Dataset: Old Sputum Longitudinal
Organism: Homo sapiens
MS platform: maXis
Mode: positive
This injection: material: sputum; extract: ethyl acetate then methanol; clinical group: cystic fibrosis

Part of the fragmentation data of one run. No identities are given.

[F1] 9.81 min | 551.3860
> 30 %:
311.160 / 313.178
5–30 %:
96.037 / 141.122 / 197.149 / 261.174 / 296.912 / 312.165 / 314.175 / 341.278

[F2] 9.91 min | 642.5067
> 30 %:
181.044 / 253.066
5–30 %:
163.069 / 182.044 / 207.060 / 209.075 / 210.083 / 235.060 / 236.063 / 254.068

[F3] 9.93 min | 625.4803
> 30 %:
181.043 / 235.052 / 253.065 / 335.216
5–30 %:
207.061 / 209.075 / 313.174 / 325.196 / 385.199 / 555.386

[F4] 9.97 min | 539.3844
> 30 %:
296.202 / 297.204 / 299.161 / 313.178 / 315.215
5–30 %:
50.973 / 129.014 / 132.021 / 300.168 / 316.216

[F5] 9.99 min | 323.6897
> 30 %:
109.098 / 110.967 / 136.951 / 196.940 / 199.017 / 200.933 / 284.303
5–30 %:
180.921 / 232.983 / 242.228

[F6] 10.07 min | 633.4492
> 30 %:
241.071 / 242.076 / 268.293 / 347.116 / 365.126 / 366.130 / 367.124 / 421.134 / 521.300 / 616.633

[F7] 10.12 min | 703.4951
> 30 %:
173.075 / 175.120 / 184.068 / 313.177 / 314.183 / 339.279 / 553.391 / 554.388 / 701.501
5–30 %:
279.270

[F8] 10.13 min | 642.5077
> 30 %:
181.045 / 209.077 / 211.054 / 213.070 / 235.054 / 253.066 / 254.069 / 296.184 / 309.128 / 314.195

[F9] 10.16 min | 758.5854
> 30 %:
184.069
5–30 %:
146.922 / 182.231 / 185.067 / 233.228 / 253.069 / 267.223 / 313.088 / 436.270 / 617.583

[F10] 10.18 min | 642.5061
> 30 %:
181.044 / 213.070 / 253.068 / 254.073
5–30 %:
193.043 / 211.056 / 229.067 / 231.082 / 235.056 / 271.075

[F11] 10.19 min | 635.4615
> 30 %:
349.118 / 633.430
5–30 %:
194.923 / 197.943 / 347.116 / 350.110 / 365.126 / 367.118 / 421.131 / 521.323

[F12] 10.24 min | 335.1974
> 30 %:
104.134 / 180.928 / 206.934 / 231.049 / 245.063 / 257.102 / 270.949 / 317.734 / 332.331 / 333.327

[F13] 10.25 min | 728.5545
> 30 %:
297.094 / 339.285 / 512.341 / 666.519 / 725.499
5–30 %:
195.087 / 317.127 / 340.206 / 485.836 / 531.461

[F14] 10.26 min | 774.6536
> 30 %:
184.068 / 241.102
5–30 %:
124.997 / 185.072 / 186.070 / 239.162 / 241.167 / 242.103 / 242.284 / 553.379

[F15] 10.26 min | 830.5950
> 30 %:
184.068 / 208.119 / 300.263 / 389.310 / 415.236 / 476.766 / 560.874 / 827.605 / 827.674 / 828.557

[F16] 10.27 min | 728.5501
> 30 %:
184.068 / 195.089 / 251.088 / 252.086 / 279.084 / 297.095 / 339.283 / 353.156 / 400.229 / 666.525

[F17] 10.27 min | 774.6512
> 30 %:
184.068 / 241.100
5–30 %:
107.048 / 143.019 / 185.075 / 242.111 / 244.167 / 554.393 / 772.628 / 774.643

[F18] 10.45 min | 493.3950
> 30 %:
269.133 / 381.260
5–30 %:
121.090 / 140.143 / 161.078 / 236.237 / 270.129 / 274.829 / 319.187 / 382.265

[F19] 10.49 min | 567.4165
> 30 %:
167.064 / 263.193 / 264.197 / 313.177 / 314.177 / 327.193 / 328.196 / 564.433
5–30 %:
284.293 / 326.192

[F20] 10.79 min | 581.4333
> 30 %:
265.174 / 313.179 / 341.207 / 578.443
5–30 %:
263.193 / 283.185 / 291.223 / 342.210 / 343.204 / 579.454

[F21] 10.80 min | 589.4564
> 30 %:
265.173 / 283.187 / 529.427 / 531.375 / 587.427
5–30 %:
55.011 / 107.076 / 144.075 / 418.244 / 474.313

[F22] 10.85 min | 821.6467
> 30 %:
173.073 / 184.067 / 345.215 / 389.206 / 670.505
5–30 %:
435.285 / 477.315 / 649.471 / 761.598 / 762.613

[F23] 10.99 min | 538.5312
> 30 %:
264.263 / 265.267 / 282.276
5–30 %:
247.239 / 252.263 / 253.265 / 256.259 / 283.280 / 299.053 / 503.499

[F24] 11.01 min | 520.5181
> 30 %:
264.264 / 282.276
5–30 %:
110.095 / 123.114 / 252.264 / 253.263 / 265.269 / 295.118 / 300.069 / 517.467

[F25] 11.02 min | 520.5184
> 30 %:
264.265
5–30 %:
122.092 / 141.120 / 237.247 / 254.249 / 265.267 / 282.281 / 282.327 / 339.303 / 480.263

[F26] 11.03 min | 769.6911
> 30 %:
184.069 / 279.085
5–30 %:
263.085 / 265.068 / 267.086 / 283.078 / 307.080 / 325.094 / 381.147 / 554.396

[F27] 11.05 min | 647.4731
> 30 %:
121.094 / 262.250 / 264.265 / 441.285
5–30 %:
161.133 / 229.163 / 323.098 / 347.217 / 461.291 / 591.403

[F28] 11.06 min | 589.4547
> 30 %:
219.175 / 247.163 / 265.175 / 283.192 / 589.447
5–30 %:
141.106 / 153.094 / 221.150 / 529.428 / 587.539

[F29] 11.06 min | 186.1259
> 30 %:
126.961 / 155.053 / 159.087 / 160.101 / 171.095
5–30 %:
72.015 / 103.053 / 144.080 / 170.009 / 172.107

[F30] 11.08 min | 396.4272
> 30 %:
130.153 / 173.102 / 221.183 / 340.397 / 341.357 / 391.478
5–30 %:
87.011 / 161.124 / 184.200 / 295.067
